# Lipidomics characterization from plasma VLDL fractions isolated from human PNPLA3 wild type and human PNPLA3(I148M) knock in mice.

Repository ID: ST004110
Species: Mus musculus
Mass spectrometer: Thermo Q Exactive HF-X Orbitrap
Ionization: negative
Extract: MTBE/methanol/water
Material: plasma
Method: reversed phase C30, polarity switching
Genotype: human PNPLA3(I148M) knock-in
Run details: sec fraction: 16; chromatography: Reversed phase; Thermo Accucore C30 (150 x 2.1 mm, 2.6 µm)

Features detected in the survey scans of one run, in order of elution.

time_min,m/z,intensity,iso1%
5.08,504.8775,4.8e4,-
5.11,353.9547,6.3e4,-
5.13,452.9233,5.9e4,-
5.13,393.9432,5.6e4,-
5.13,534.8665,4.4e4,-
5.14,844.9466,5.8e4,-
5.14,573.8909,5.3e4,-
5.16,248.7297,4.5e4,-
5.19,508.8934,6.5e4,-
5.19,371.1189,6.0e4,-
5.19,362.9415,5.6e4,-
5.20,248.9973,2.1e5,-
5.20,249.9638,5.7e4,-
5.20,294.9540,5.6e4,-
5.22,542.8530,1.0e5,-
5.22,534.9310,8.5e4,-
5.22,472.9110,4.3e4,-
5.22,572.8210,4.3e4,-
5.23,224.8599,1.2e5,-
5.23,242.1765,6.7e4,-
5.23,249.9638,6.0e4,-
5.23,272.0510,5.9e4,-
5.23,584.8406,4.4e4,-
5.25,312.9193,4.7e4,-
5.29,480.9601,7.1e4,-
5.29,576.8827,6.3e4,-
5.29,632.8830,6.2e4,-
5.31,505.9033,5.2e4,-
5.31,619.8698,5.0e4,-
5.32,224.8562,1.1e5,-
5.32,506.8714,6.4e4,-
5.32,688.7877,6.1e4,-
5.32,212.9789,5.6e4,-
5.34,250.1590,7.7e4,-
5.34,540.9236,7.6e4,-
5.34,587.9059,4.9e4,-
5.35,247.7960,8.4e4,-
5.35,658.8194,6.7e4,-
5.35,472.9112,4.7e4,-
5.38,262.9894,5.0e4,-
5.38,249.9639,5.0e4,-
5.40,248.9493,2.0e5,-
5.40,588.8351,9.0e4,-
5.40,414.9852,6.4e4,-
5.40,285.9092,5.3e4,-
5.40,279.0097,5.2e4,-
5.40,440.8895,5.1e4,-
5.41,212.9105,7.5e4,-
5.44,494.8528,6.4e4,-
5.44,227.0280,5.6e4,-
5.44,243.0605,4.7e4,-
5.46,346.9973,9.3e4,-
5.49,490.8588,6.8e4,-
5.49,249.9638,5.4e4,-
5.50,250.9805,8.8e4,-
5.50,212.8817,6.6e4,-
5.52,424.8887,7.2e4,-
5.52,251.0917,6.6e4,-
5.52,312.9192,6.3e4,-
5.52,505.9033,5.0e4,-
5.53,248.9453,2.1e5,-
5.53,248.9973,1.9e5,-
5.53,399.9603,4.6e4,-
5.55,212.9789,6.2e4,-
5.55,504.8772,5.2e4,-
5.55,244.1139,4.3e4,-
5.56,590.8976,7.6e4,-
5.56,249.9639,6.6e4,-
5.58,460.8918,4.7e4,-
5.59,229.0080,7.1e4,-
5.59,522.9100,6.3e4,-
5.59,279.0097,5.9e4,-
5.59,480.9608,5.4e4,-
5.60,249.1196,6.3e4,-
5.60,251.0916,6.3e4,-
5.63,331.9729,8.9e4,-
5.63,239.9027,6.8e4,-
5.65,393.9437,5.7e4,-
5.65,249.9634,5.3e4,-
5.65,569.8679,5.1e4,-
5.68,514.8938,9.6e4,-
5.69,212.8814,8.4e4,-
5.71,285.9090,7.7e4,-
5.71,371.1187,7.2e4,-
5.71,316.9609,4.1e4,-
5.72,230.9559,6.5e4,-
5.72,540.9236,6.1e4,-
5.74,224.8596,1.0e5,-
5.75,556.8704,4.8e4,-
5.77,467.9481,6.4e4,-
5.77,576.8824,5.2e4,-
5.78,250.1589,7.2e4,-
5.81,638.8123,6.1e4,-
5.83,634.8809,8.4e4,-
5.83,248.8307,8.0e4,-
5.83,262.9894,7.8e4,-
5.83,212.9648,7.8e4,-
5.84,250.9804,8.9e4,-
5.84,249.1167,8.2e4,-
5.84,272.0507,6.1e4,-
